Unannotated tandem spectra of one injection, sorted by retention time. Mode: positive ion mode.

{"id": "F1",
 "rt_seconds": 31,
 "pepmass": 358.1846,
 "mz": [70.0669, 84.0816, 86.0976, 129.1019, 130.1054, 141.1014, 169.0967, 183.1129, 185.0917, 186.1236, 187.1080, 199.1071, 201.1225, 204.1333, 227.1030, 244.1293, 261.1557, 284.1229],
 "RelativeIntensity": [11, 16, 30, 100, 7, 6, 7, 12, 14, 32, 10, 28, 12, 15, 14, 11, 22, 11]}

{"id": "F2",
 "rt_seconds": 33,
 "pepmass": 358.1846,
 "mz": [70.0671, 84.0818, 86.0973, 129.1021, 130.1048, 141.1018, 169.0972, 183.1122, 185.0914, 186.1236, 187.1076, 199.1078, 201.1229, 204.1340, 227.1029, 244.1296, 261.1545, 284.1245],
 "RelativeIntensity": [15, 18, 32, 100, 8, 10, 7, 13, 11, 29, 8, 25, 13, 13, 14, 8, 20, 9]}

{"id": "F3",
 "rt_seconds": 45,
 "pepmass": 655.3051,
 "mz": [126.0563, 185.0907, 213.0860, 247.1045, 310.1397, 311.1438, 312.1555, 346.1715, 369.1763, 381.2124, 409.2086, 541.2328, 541.2563, 558.2509, 559.2573, 638.2791, 639.2827, 655.3055],
 "RelativeIntensity": [4, 4, 23, 5, 20, 4, 8, 5, 4, 10, 9, 4, 5, 20, 5, 12, 3, 100]}

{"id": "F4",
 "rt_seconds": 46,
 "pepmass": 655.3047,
 "mz": [185.0927, 190.0811, 213.0863, 247.1038, 310.1378, 311.1379, 312.1548, 346.1713, 369.1794, 381.2142, 409.2079, 426.1978, 541.2596, 558.2517, 559.2534, 638.2798, 639.2818, 655.3045],
 "RelativeIntensity": [5, 4, 22, 6, 18, 4, 7, 5, 3, 9, 8, 3, 5, 18, 4, 10, 4, 100]}

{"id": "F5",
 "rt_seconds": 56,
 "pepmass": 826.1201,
 "mz": [188.0701, 189.0732, 205.0970, 622.0294, 623.0319],
 "RelativeIntensity": [30, 3, 11, 100, 16]}

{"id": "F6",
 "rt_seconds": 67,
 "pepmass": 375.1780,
 "mz": [70.0680, 84.0829, 120.0807, 121.0840, 129.1017, 141.0596, 141.1039, 185.0934, 186.1240, 199.1067, 204.1303, 213.0863, 217.0954, 226.1127, 227.1009, 235.1074, 244.1285, 261.1575],
 "RelativeIntensity": [8, 8, 100, 11, 53, 5, 5, 8, 13, 13, 6, 7, 7, 7, 8, 8, 6, 9]}

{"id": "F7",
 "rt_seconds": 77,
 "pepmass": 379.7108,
 "mz": [72.0808, 115.0860, 129.1033, 130.1076, 133.0605, 164.0556, 194.0662, 195.0742, 217.0831, 220.0837, 221.0768, 222.0653, 245.0771, 255.1079, 275.0858, 302.1000, 303.1014, 348.1060],
 "RelativeIntensity": [3, 6, 8, 4, 4, 7, 27, 4, 7, 3, 5, 6, 18, 9, 5, 100, 17, 16]}

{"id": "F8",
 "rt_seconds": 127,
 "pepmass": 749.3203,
 "mz": [203.1036, 215.1392, 225.1232, 231.0975, 232.0993, 241.0801, 243.1339, 259.0901, 277.1018, 360.1386, 361.1467, 372.1771, 455.2185, 473.2233, 519.2248, 584.2570, 602.2588, 749.3186],
 "RelativeIntensity": [32, 22, 10, 75, 10, 9, 26, 26, 14, 100, 27, 20, 10, 32, 8, 8, 16, 32]}

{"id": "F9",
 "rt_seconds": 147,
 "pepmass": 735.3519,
 "mz": [159.1132, 185.1277, 187.1075, 188.1102, 230.0761, 301.1508, 343.1606, 398.1672, 412.1799, 416.1773, 417.1858, 444.2106, 501.2638, 511.2527, 529.2635, 612.2955, 630.3076, 735.3530],
 "RelativeIntensity": [75, 14, 55, 14, 70, 26, 53, 15, 14, 100, 20, 19, 28, 14, 40, 15, 27, 24]}

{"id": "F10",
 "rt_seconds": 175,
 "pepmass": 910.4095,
 "mz": [169.0964, 227.1003, 258.1436, 298.1400, 329.1278, 356.1462, 427.1807, 468.2370, 484.2392, 485.2411, 582.2410, 653.2722, 654.2794, 839.3766, 910.4088],
 "RelativeIntensity": [8, 6, 34, 4, 4, 9, 12, 4, 19, 8, 5, 19, 5, 5, 100]}

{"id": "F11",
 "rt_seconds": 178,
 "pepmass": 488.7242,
 "mz": [70.0665, 120.0799, 121.0830, 129.0657, 141.1006, 169.0960, 175.1171, 177.1008, 191.1152, 205.0938, 255.1418, 272.1704, 276.1311, 288.0810, 337.1846, 343.2048, 344.2088, 458.2335],
 "RelativeIntensity": [5, 100, 10, 5, 12, 14, 10, 11, 5, 5, 23, 7, 7, 9, 6, 21, 5, 11]}

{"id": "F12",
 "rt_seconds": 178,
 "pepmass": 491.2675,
 "mz": [120.0799, 121.0824, 129.0643, 129.1009, 141.1001, 169.0951, 173.0539, 175.1176, 177.0998, 191.1168, 205.0953, 255.1422, 272.1689, 276.1298, 288.0787, 337.1841, 343.2059, 458.2300],
 "RelativeIntensity": [100, 10, 6, 6, 13, 20, 6, 9, 15, 6, 5, 31, 9, 7, 11, 8, 27, 13]}

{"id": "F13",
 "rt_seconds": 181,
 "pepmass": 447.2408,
 "mz": [84.0802, 86.0965, 129.1015, 141.1018, 156.0984, 173.1269, 183.1107, 197.1268, 201.1213, 202.1243, 219.1321, 226.1521, 227.1016, 229.1162, 230.1191, 316.1462],
 "RelativeIntensity": [3, 47, 9, 3, 4, 3, 11, 4, 100, 10, 17, 6, 3, 53, 6, 4]}

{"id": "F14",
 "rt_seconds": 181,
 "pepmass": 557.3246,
 "mz": [130.0485, 147.0742, 169.1319, 171.1108, 185.1620, 197.1256, 199.1055, 200.1093, 260.1583, 261.1614, 280.1620, 298.1728, 299.1754, 310.2087, 383.2641, 411.2571, 456.2773, 557.3259],
 "RelativeIntensity": [13, 44, 32, 56, 8, 39, 81, 11, 51, 8, 18, 100, 15, 17, 12, 33, 20, 51]}

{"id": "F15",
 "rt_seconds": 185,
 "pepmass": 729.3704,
 "mz": [195.0740, 212.0997, 213.1021, 227.1000, 282.1042, 324.1161, 326.1681, 341.1425, 342.1443, 412.2186, 423.1836, 440.2085, 441.2098, 511.2805, 539.2760, 540.2767, 640.3214, 729.3677],
 "RelativeIntensity": [22, 78, 16, 18, 11, 29, 20, 100, 17, 17, 22, 77, 22, 15, 42, 12, 15, 32]}

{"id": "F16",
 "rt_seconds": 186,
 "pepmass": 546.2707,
 "mz": [86.0963, 183.1105, 185.0526, 201.1206, 202.1233, 203.0634, 203.1361, 229.1152, 230.1178, 231.0572, 272.1561, 316.1448, 326.1307, 344.1406, 345.1433, 411.2181, 429.2291, 457.2235],
 "RelativeIntensity": [37, 7, 5, 56, 6, 6, 9, 40, 5, 13, 4, 4, 4, 100, 17, 5, 9, 4]}

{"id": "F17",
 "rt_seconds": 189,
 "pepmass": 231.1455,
 "mz": [91.0533, 93.0695, 103.0530, 111.0904, 121.0631, 122.0664, 231.1459],
 "RelativeIntensity": [9, 12, 24, 47, 100, 6, 18]}

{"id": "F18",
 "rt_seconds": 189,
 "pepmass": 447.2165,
 "mz": [70.0663, 110.0699, 129.0999, 136.0736, 141.1001, 171.1096, 199.1044, 221.1004, 227.0970, 233.1458, 235.1141, 239.1107, 267.1036, 330.1968, 356.1395, 378.1347, 396.1466, 411.6955],
 "RelativeIntensity": [28, 100, 28, 25, 19, 25, 53, 21, 31, 24, 20, 22, 19, 26, 21, 17, 26, 18]}

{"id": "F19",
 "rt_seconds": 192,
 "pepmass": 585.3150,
 "mz": [86.0960, 130.0476, 147.0736, 171.0735, 183.1459, 185.0887, 196.0570, 211.1401, 213.0831, 214.0859, 260.1559, 261.1583, 298.1704, 308.1550, 326.1656, 327.1685, 439.2475, 585.3151],
 "RelativeIntensity": [31, 11, 43, 7, 10, 52, 19, 9, 92, 10, 45, 6, 11, 10, 100, 18, 23, 15]}

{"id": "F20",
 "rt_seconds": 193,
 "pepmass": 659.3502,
 "mz": [70.0657, 129.0998, 141.0994, 169.0945, 240.1297, 266.1452, 309.1858, 323.2009, 337.1816, 338.1836, 364.1974, 408.2180, 448.2412, 448.7421, 505.2687, 532.2830, 576.3055, 630.3327],
 "RelativeIntensity": [15, 17, 65, 100, 30, 31, 15, 13, 85, 16, 24, 26, 27, 23, 33, 17, 36, 20]}

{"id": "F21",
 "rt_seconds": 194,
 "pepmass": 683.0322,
 "mz": [70.0658, 141.1001, 169.0949, 240.1309, 266.1466, 309.1886, 337.1829, 338.1868, 364.1995, 408.2194, 434.2351, 448.2430, 448.7425, 505.2704, 532.2861, 630.3403, 673.3589, 674.3596],
 "RelativeIntensity": [12, 53, 100, 43, 37, 15, 84, 16, 14, 12, 11, 20, 16, 41, 13, 12, 25, 12]}

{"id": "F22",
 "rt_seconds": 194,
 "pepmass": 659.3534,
 "mz": [70.0658, 129.1005, 141.1006, 169.0947, 213.0857, 240.1302, 244.0893, 266.1460, 312.1516, 337.1821, 364.1968, 408.2160, 411.2184, 448.2456, 505.2688, 576.3099, 577.3124, 656.3516],
 "RelativeIntensity": [19, 18, 66, 100, 19, 23, 18, 35, 19, 85, 23, 28, 21, 42, 30, 35, 18, 20]}

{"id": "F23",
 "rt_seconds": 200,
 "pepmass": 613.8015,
 "mz": [72.0817, 86.0966, 110.0712, 129.1019, 185.0907, 185.1637, 186.1669, 201.1224, 211.1184, 213.1583, 214.1600, 229.1168, 239.1125, 270.1169, 271.1194, 316.1317, 371.1662, 527.2523],
 "RelativeIntensity": [6, 31, 23, 8, 7, 100, 16, 9, 7, 56, 9, 9, 22, 40, 7, 7, 27, 9]}

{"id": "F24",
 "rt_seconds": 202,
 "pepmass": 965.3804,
 "mz": [212.1013, 296.1225, 345.1030, 376.1480, 393.1749, 394.1773, 430.1903, 458.1863, 460.1277, 508.2007, 509.2015, 555.2020, 573.2120, 574.2168, 784.3076, 948.3580, 965.3790],
 "RelativeIntensity": [12, 8, 9, 7, 100, 22, 5, 5, 3, 16, 5, 5, 16, 5, 3, 5, 40]}

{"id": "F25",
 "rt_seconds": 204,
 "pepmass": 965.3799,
 "mz": [201.1227, 212.1018, 213.0850, 279.0966, 296.1255, 327.1287, 345.1022, 393.1753, 394.1780, 395.1761, 458.2100, 508.2001, 540.2941, 573.2126, 574.2084, 784.3107, 962.4556, 965.3795],
 "RelativeIntensity": [6, 14, 6, 6, 9, 5, 15, 100, 31, 8, 6, 18, 5, 20, 11, 6, 9, 28]}

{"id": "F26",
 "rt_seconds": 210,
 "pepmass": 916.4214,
 "mz": [227.1010, 342.1279, 343.1329, 413.2004, 441.1962, 442.1982, 457.1544, 554.2791, 567.2023, 585.2111, 627.2580, 666.2695, 673.3381, 684.2805, 685.2826, 797.3643, 798.3661, 916.4207],
 "RelativeIntensity": [11, 62, 11, 11, 35, 9, 17, 15, 15, 19, 13, 12, 20, 100, 37, 59, 24, 61]}

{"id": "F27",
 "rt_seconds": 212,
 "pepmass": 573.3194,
 "mz": [86.0970, 129.1019, 159.0903, 171.1482, 173.0546, 185.1631, 189.1221, 199.1413, 201.1216, 227.0992, 240.1329, 258.1436, 272.1215, 286.1378, 287.1420, 357.2124, 385.2049, 386.2091],
 "RelativeIntensity": [49, 10, 6, 11, 12, 10, 10, 7, 8, 6, 9, 20, 10, 100, 11, 14, 34, 9]}

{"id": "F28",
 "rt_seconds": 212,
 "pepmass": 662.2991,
 "mz": [70.0663, 86.0965, 129.1010, 136.0755, 182.0803, 185.0912, 201.1215, 212.1003, 213.0858, 229.1179, 279.0959, 288.1176, 296.1216, 330.1445, 358.1660, 376.1473, 393.1740, 586.2794],
 "RelativeIntensity": [18, 22, 99, 51, 24, 20, 58, 46, 55, 17, 20, 100, 23, 24, 19, 39, 71, 26]}

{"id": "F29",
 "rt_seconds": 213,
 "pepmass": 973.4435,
 "mz": [227.1009, 342.1289, 413.2021, 441.1958, 442.1979, 457.1541, 554.2773, 567.2016, 585.2126, 666.2700, 684.2801, 685.2833, 730.3577, 797.3640, 798.3672, 898.4110, 899.4114, 973.4432],
 "RelativeIntensity": [14, 51, 10, 31, 10, 16, 15, 14, 20, 11, 100, 35, 18, 73, 27, 24, 11, 81]}

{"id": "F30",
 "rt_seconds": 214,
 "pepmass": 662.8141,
 "mz": [70.0661, 86.0971, 129.1010, 147.0753, 175.0701, 185.0897, 213.0848, 223.1056, 230.0759, 240.1317, 270.1426, 288.1172, 289.1208, 343.1609, 380.1424, 417.1969, 621.3208, 632.3240],
 "RelativeIntensity": [8, 13, 10, 7, 6, 11, 22, 5, 17, 7, 11, 100, 17, 9, 11, 6, 7, 5]}

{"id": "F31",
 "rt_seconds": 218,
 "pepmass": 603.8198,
 "mz": [86.0973, 142.0852, 143.1172, 171.1120, 183.1479, 184.0706, 202.0809, 230.0759, 242.1482, 243.1332, 257.1114, 260.1583, 337.1497, 343.1597, 346.1539, 465.2080, 493.2019, 518.7671],
 "RelativeIntensity": [26, 17, 26, 19, 16, 16, 37, 100, 48, 28, 28, 21, 28, 53, 17, 16, 30, 20]}

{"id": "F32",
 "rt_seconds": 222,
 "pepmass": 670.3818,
 "mz": [183.1485, 195.1101, 203.1388, 211.1441, 226.1531, 227.1019, 300.1908, 301.1936, 359.1923, 373.2138, 373.7189, 421.7388, 423.2220, 519.3239, 520.2721, 648.3680, 649.3716, 661.3760],
 "RelativeIntensity": [76, 16, 12, 57, 14, 15, 100, 18, 13, 29, 14, 25, 12, 13, 18, 46, 22, 18]}

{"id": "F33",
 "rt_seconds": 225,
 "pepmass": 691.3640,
 "mz": [143.1170, 169.0961, 199.1063, 209.0907, 227.1007, 252.1325, 268.1653, 280.1287, 295.1631, 298.1377, 351.2010, 352.2036, 369.2110, 379.1960, 397.2074, 492.2788, 510.2892, 691.3628],
 "RelativeIntensity": [48, 24, 23, 23, 17, 58, 25, 13, 18, 52, 100, 22, 14, 54, 45, 15, 24, 33]}

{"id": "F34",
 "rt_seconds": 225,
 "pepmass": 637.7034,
 "mz": [70.0665, 136.0759, 169.1326, 197.1277, 227.1021, 245.1124, 246.1153, 280.1642, 294.1795, 296.1955, 298.1751, 323.2048, 377.2182, 395.2275, 397.2426, 427.2478, 451.3028, 635.8766],
 "RelativeIntensity": [7, 14, 19, 28, 8, 100, 15, 7, 8, 8, 13, 7, 9, 6, 14, 7, 6, 6]}

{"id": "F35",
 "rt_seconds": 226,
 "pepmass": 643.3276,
 "mz": [70.0663, 86.0972, 136.0748, 183.1485, 184.1508, 185.0547, 203.0650, 203.1387, 211.1433, 212.1467, 217.0808, 231.0599, 300.1903, 301.1930, 344.1443, 354.1637, 380.1432, 441.1958],
 "RelativeIntensity": [5, 9, 16, 57, 6, 4, 7, 12, 42, 5, 6, 16, 100, 15, 14, 6, 4, 10]}

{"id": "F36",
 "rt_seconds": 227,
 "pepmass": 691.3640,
 "mz": [143.1174, 199.1074, 217.1344, 227.1000, 252.1340, 268.1618, 298.1370, 326.1698, 328.1485, 329.1511, 351.2015, 379.1971, 397.2081, 427.2147, 580.7801, 581.2822, 689.3486, 691.3651],
 "RelativeIntensity": [47, 60, 26, 33, 44, 23, 43, 23, 88, 23, 100, 53, 39, 61, 27, 28, 53, 37]}

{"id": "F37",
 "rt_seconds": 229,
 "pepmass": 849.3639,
 "mz": [216.0967, 229.1166, 244.0914, 245.0878, 263.1412, 326.1341, 343.1596, 344.1469, 358.1594, 472.2017, 507.2105, 587.2284, 588.2313, 672.3182, 700.3134, 701.3149, 846.3961, 849.3636],
 "RelativeIntensity": [28, 13, 100, 14, 9, 9, 68, 29, 10, 28, 11, 51, 14, 11, 33, 13, 14, 29]}

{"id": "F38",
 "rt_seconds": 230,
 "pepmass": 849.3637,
 "mz": [201.1218, 216.0958, 229.1164, 244.0916, 245.0774, 326.1332, 343.1600, 344.1460, 358.1593, 472.2003, 473.1973, 507.2102, 587.2284, 588.2294, 700.3115, 701.3172, 846.3964, 849.3617],
 "RelativeIntensity": [9, 27, 13, 100, 17, 9, 54, 27, 9, 21, 8, 10, 40, 11, 25, 9, 9, 19]}

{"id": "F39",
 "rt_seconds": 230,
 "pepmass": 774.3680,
 "mz": [120.0786, 187.1068, 235.1053, 249.1091, 263.1033, 344.1433, 345.1455, 362.0993, 378.1285, 379.1283, 399.1874, 444.2072, 447.1919, 475.1839, 543.2735, 588.2755, 771.4203, 772.4223],
 "RelativeIntensity": [16, 29, 50, 16, 30, 100, 16, 16, 58, 14, 23, 12, 21, 30, 14, 12, 29, 18]}

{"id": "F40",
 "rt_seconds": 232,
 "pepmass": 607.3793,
 "mz": [116.0705, 150.0576, 169.1322, 170.1355, 183.1497, 197.1274, 198.1289, 212.1013, 215.1379, 278.1847, 294.1801, 296.1942, 297.1928, 312.1904, 313.1928, 393.2501, 492.3164, 607.3796],
 "RelativeIntensity": [7, 9, 52, 6, 12, 100, 12, 11, 8, 7, 6, 12, 8, 43, 9, 17, 17, 24]}

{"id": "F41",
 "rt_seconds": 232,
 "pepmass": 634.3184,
 "mz": [86.0967, 129.1020, 155.0824, 183.1485, 187.1428, 188.1442, 211.1424, 215.1384, 226.1540, 242.1123, 263.0985, 280.1282, 315.2029, 325.1862, 326.1706, 327.2022, 328.2171, 355.1983],
 "RelativeIntensity": [17, 16, 12, 69, 100, 15, 21, 70, 15, 37, 12, 14, 26, 28, 15, 30, 13, 13]}

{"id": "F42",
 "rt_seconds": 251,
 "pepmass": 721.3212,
 "mz": [185.0737, 187.1444, 213.0681, 215.1387, 328.1501, 342.1105, 398.1366, 399.1345, 415.1634, 425.1488, 426.1510, 443.1589, 444.1617, 528.2491, 538.2314, 539.2333, 556.2415, 721.3219],
 "RelativeIntensity": [26, 18, 28, 16, 11, 43, 9, 13, 10, 76, 18, 100, 21, 12, 30, 11, 22, 48]}

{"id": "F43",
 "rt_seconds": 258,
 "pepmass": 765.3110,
 "mz": [187.1448, 215.1373, 229.0630, 257.0590, 310.1406, 386.1006, 442.1288, 443.1217, 459.1526, 469.1381, 470.1394, 487.1489, 488.1506, 582.2218, 583.2230, 600.2332, 633.3122, 633.8179],
 "RelativeIntensity": [17, 14, 31, 30, 9, 56, 12, 11, 15, 100, 22, 63, 22, 30, 11, 15, 16, 10]}

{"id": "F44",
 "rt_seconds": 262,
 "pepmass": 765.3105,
 "mz": [187.1438, 211.0526, 215.1381, 229.0629, 257.0587, 386.1003, 387.1035, 441.1411, 442.1281, 443.1243, 459.1535, 469.1376, 470.1397, 487.1478, 488.1521, 582.2219, 583.2217, 600.2352],
 "RelativeIntensity": [18, 12, 12, 38, 29, 54, 8, 7, 10, 12, 16, 100, 16, 75, 19, 34, 10, 12]}

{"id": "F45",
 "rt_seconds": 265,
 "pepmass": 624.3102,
 "mz": [477.9883, 540.0050, 558.0142, 622.0280],
 "RelativeIntensity": [4, 11, 3, 100]}

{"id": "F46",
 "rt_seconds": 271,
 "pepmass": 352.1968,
 "mz": [139.1123, 151.0607, 155.0475, 156.0391, 169.0716, 170.0775, 178.0609, 178.1220, 180.0515, 192.1476, 195.0744, 196.0804, 209.0975, 250.1578, 260.1390, 278.1517, 334.1829, 352.1973],
 "RelativeIntensity": [13, 7, 14, 14, 33, 7, 25, 5, 5, 15, 100, 38, 6, 5, 13, 6, 7, 49]}

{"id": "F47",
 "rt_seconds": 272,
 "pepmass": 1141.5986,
 "mz": [197.1286, 229.1177, 326.1704, 328.1864, 441.1965, 441.2715, 457.2652, 458.2694, 570.3140, 572.2943, 573.2940, 685.3419, 686.3428, 701.3350, 881.4587, 1010.5016, 1011.5046, 1141.5979],
 "RelativeIntensity": [13, 10, 12, 37, 14, 10, 95, 26, 11, 31, 9, 44, 14, 9, 19, 16, 11, 100]}

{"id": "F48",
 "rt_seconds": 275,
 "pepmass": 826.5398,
 "mz": [185.1637, 186.1226, 213.1609, 214.1183, 215.1208, 299.2162, 312.2285, 313.1839, 327.2010, 328.2059, 426.2708, 427.2738, 508.3159, 525.3378, 526.3434, 624.4075, 625.4064, 737.4908],
 "RelativeIntensity": [9, 23, 11, 82, 9, 9, 26, 14, 100, 28, 99, 25, 10, 67, 29, 47, 18, 13]}

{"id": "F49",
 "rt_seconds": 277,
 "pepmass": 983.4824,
 "mz": [110.0713, 225.0960, 253.0939, 285.1349, 338.2111, 368.1204, 416.2282, 417.2326, 531.2524, 677.3237, 678.3312, 705.3207, 706.3240, 824.3907, 852.3896, 853.3896, 966.4699, 983.4819],
 "RelativeIntensity": [9, 2, 4, 2, 3, 3, 11, 2, 3, 12, 4, 16, 5, 4, 8, 5, 2, 100]}

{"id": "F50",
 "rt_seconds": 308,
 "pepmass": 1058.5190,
 "mz": [120.0808, 277.1197, 334.1408, 361.2254, 405.1752, 406.1819, 428.1811, 447.2256, 490.2646, 518.2607, 519.2591, 603.3447, 631.3468, 632.3485, 665.3305, 778.4136, 893.4384, 1058.5198],
 "RelativeIntensity": [11, 17, 18, 20, 24, 12, 11, 18, 23, 100, 25, 13, 37, 14, 11, 12, 15, 71]}

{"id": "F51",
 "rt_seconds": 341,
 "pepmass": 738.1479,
 "mz": [84.0822, 86.0969, 104.0531, 129.1016, 136.0748, 137.0818, 401.2317, 482.2304, 533.8009, 571.3083, 611.2823, 629.3477, 700.4200, 712.3215, 713.3314, 735.8879, 736.3914, 736.6447],
 "RelativeIntensity": [14, 21, 10, 88, 71, 12, 10, 9, 14, 11, 12, 21, 10, 36, 12, 100, 70, 36]}

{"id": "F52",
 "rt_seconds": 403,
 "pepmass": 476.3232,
 "mz": [111.0662, 133.1009, 137.1365, 169.0717, 170.0739, 194.0681, 195.0743, 196.0825, 197.0849, 263.2350, 337.2740, 458.3136],
 "RelativeIntensity": [4, 3, 4, 57, 3, 4, 35, 100, 13, 4, 3, 4]}

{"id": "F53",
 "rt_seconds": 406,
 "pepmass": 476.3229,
 "mz": [133.1004, 147.1162, 169.0720, 195.0749, 196.0825, 197.0843, 245.2258, 306.2731, 337.2749],
 "RelativeIntensity": [3, 4, 44, 36, 100, 10, 4, 3, 15]}

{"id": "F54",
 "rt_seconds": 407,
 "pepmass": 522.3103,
 "mz": [86.0971, 95.0864, 104.1072, 125.0019, 184.0728, 185.0807, 195.1405, 217.0616, 279.2311, 327.2373, 328.2377, 337.2745, 361.2756, 401.2675, 481.2339, 482.2319, 502.3307, 520.3416],
 "RelativeIntensity": [3, 5, 14, 7, 100, 5, 3, 5, 5, 25, 11, 4, 4, 3, 27, 4, 6, 20]}

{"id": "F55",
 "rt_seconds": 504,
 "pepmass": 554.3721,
 "mz": [184.0707, 340.3210, 554.3730],
 "RelativeIntensity": [5, 8, 100]}

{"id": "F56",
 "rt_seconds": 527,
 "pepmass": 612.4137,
 "mz": [184.0730, 612.4147],
 "RelativeIntensity": [5, 100]}

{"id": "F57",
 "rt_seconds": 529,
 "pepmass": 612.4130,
 "mz": [200.9528, 612.4149],
 "RelativeIntensity": [3, 100]}

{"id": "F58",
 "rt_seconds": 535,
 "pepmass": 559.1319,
 "mz": [559.1353, 559.4141],
 "RelativeIntensity": [100, 5]}

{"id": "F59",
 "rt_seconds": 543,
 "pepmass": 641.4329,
 "mz": [641.4342],
 "RelativeIntensity": [100]}

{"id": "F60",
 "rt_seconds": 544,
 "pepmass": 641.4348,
 "mz": [184.0716, 641.4338],
 "RelativeIntensity": [4, 100]}

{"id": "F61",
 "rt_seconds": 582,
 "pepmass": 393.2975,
 "mz": [86.0964, 125.0001, 149.0223, 184.0715, 264.2668, 265.2734, 281.1714, 393.2984],
 "RelativeIntensity": [5, 11, 15, 42, 16, 8, 7, 100]}

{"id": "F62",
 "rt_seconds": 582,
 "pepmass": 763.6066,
 "mz": [146.9823, 184.0730, 279.2669, 393.2974, 394.2993, 395.3046, 707.4995, 708.5038, 760.5886],
 "RelativeIntensity": [10, 44, 4, 100, 26, 4, 13, 5, 4]}

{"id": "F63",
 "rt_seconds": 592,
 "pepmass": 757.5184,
 "mz": [184.0728, 185.0797, 226.9479, 757.5190],
 "RelativeIntensity": [100, 4, 3, 14]}

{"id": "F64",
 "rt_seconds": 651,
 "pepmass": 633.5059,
 "mz": [90.9767, 158.9631, 226.9496, 293.2046, 321.2364, 339.2876, 585.5443, 630.4868, 631.4913, 633.5038],
 "RelativeIntensity": [5, 7, 9, 4, 5, 8, 6, 7, 100, 91]}

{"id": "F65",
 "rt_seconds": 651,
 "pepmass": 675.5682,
 "mz": [167.1540, 200.9533, 216.9273, 605.4904, 675.5684],
 "RelativeIntensity": [11, 12, 5, 5, 100]}

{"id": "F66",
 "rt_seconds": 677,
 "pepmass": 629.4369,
 "mz": [90.9772, 560.5115, 561.4479, 562.4513, 563.4557],
 "RelativeIntensity": [5, 4, 100, 45, 8]}

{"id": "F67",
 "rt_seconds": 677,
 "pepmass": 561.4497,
 "mz": [559.1302, 559.5179, 561.4491],
 "RelativeIntensity": [5, 52, 100]}

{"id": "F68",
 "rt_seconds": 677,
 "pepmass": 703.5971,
 "mz": [226.9504, 561.4496, 633.5037, 703.5980],
 "RelativeIntensity": [6, 11, 5, 100]}

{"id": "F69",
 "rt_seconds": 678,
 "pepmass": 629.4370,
 "mz": [90.9765, 560.4979, 561.4503, 562.4530, 563.4531],
 "RelativeIntensity": [8, 11, 100, 43, 8]}

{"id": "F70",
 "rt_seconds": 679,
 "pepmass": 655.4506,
 "mz": [226.9501, 377.2682, 587.4652, 588.4677, 589.4711],
 "RelativeIntensity": [4, 4, 100, 53, 10]}

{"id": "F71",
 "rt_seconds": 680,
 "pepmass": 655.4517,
 "mz": [321.2406, 587.4639, 588.4670, 589.4691],
 "RelativeIntensity": [4, 100, 47, 7]}

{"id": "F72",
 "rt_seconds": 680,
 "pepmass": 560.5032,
 "mz": [158.9663, 560.5032],
 "RelativeIntensity": [7, 100]}

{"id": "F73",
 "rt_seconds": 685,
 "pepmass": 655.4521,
 "mz": [216.9234, 586.5275, 587.4648, 588.4702, 589.4727],
 "RelativeIntensity": [5, 5, 100, 35, 8]}

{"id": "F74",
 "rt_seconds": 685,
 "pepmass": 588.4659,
 "mz": [216.9211, 585.4486, 586.4510, 586.5143, 588.4657],
 "RelativeIntensity": [6, 100, 81, 14, 27]}

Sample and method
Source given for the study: food metagenome
Instrument: maXis
Material: ground meat
Extract: ethanol-water (19:1)
Method: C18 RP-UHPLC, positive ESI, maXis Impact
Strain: conventional ground beef
Project: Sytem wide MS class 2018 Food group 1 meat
